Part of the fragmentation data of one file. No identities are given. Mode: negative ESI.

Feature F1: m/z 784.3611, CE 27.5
M/Z	Abundance
61.9883	100

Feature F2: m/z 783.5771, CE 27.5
M/Z	Abundance
294.2155	10
293.2121	100
275.2014	5
223.1339	5
195.1387	6

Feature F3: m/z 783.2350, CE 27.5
M/Z	Abundance
337.0927	23
192.0597	4
191.0560	100
85.0294	5

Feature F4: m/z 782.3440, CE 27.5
M/Z	Abundance
61.9882	100

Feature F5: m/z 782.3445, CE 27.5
M/Z	Abundance
61.9883	100

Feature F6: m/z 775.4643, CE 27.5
M/Z	Abundance
96.9600	100
79.9574	3

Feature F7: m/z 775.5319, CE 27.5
M/Z	Abundance
61.9883	100

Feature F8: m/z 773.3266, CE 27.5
M/Z	Abundance
96.9601	100
79.9574	4

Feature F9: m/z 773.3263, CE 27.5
M/Z	Abundance
96.9601	100
79.9573	3

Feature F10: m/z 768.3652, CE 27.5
M/Z	Abundance
61.9883	100

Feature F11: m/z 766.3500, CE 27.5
M/Z	Abundance
209.1182	4
61.9883	100

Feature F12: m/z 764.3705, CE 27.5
M/Z	Abundance
61.9883	100

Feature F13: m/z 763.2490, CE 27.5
M/Z	Abundance
96.9601	100
79.9573	4

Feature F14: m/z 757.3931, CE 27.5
M/Z	Abundance
757.3902	100
721.4265	30
461.2039	51
277.2178	65
253.2170	23
225.1132	63
209.1182	20
207.1022	27
78.9708	21
78.9591	52
71.0137	22
61.9883	62

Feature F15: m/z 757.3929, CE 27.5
M/Z	Abundance
757.3954	11
721.4125	4
397.1342	9
277.2174	12
225.1131	4
207.1015	3
191.0552	6
87.0088	3
75.0087	100
71.0139	4
61.9882	11
59.0140	5

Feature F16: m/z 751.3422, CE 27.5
M/Z	Abundance
96.9600	100
79.9573	3

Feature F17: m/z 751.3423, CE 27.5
M/Z	Abundance
96.9600	100
79.9573	3

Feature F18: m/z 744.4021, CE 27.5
M/Z	Abundance
61.9883	100

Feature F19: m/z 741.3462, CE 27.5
M/Z	Abundance
741.3461	32
445.2058	10
253.0923	6
227.1283	23
225.1128	8
210.1218	8
209.1181	100
207.1023	5
199.0970	4
191.0572	8
171.1023	9
109.0660	3
101.0244	4
96.9601	11
71.0136	7
70.9910	3
61.9883	14
59.0136	5

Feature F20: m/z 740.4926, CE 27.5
M/Z	Abundance
61.9883	100

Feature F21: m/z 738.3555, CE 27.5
M/Z	Abundance
61.9883	100

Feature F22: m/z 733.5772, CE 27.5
M/Z	Abundance
456.3562	17
455.3526	100
277.2173	4
255.2326	3

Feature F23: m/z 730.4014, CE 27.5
M/Z	Abundance
61.9883	100

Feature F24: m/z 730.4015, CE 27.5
M/Z	Abundance
61.9882	100

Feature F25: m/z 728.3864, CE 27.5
M/Z	Abundance
61.9883	100

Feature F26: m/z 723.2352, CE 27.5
M/Z	Abundance
353.0871	17
192.0594	4
191.0559	100
173.0454	4
165.0416	8
135.0450	3
93.0344	4
85.0294	6

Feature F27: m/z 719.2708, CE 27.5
M/Z	Abundance
684.2943	17
683.2910	81
681.2772	6
191.0557	5
180.0386	5
179.0348	65
161.0243	48
136.0487	5
135.0452	100
134.0374	7
133.0294	15

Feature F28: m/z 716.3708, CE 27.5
M/Z	Abundance
61.9883	100

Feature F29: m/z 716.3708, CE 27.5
M/Z	Abundance
61.9883	100

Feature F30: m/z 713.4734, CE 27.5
M/Z	Abundance
713.4730	100
678.5018	1
677.4971	2
225.1601	1
191.0556	1

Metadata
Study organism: Coffea arabica
MS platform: Q Exactive
Data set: Reference metabolome of Coffea arabica, several tissues, redundant spectra removed
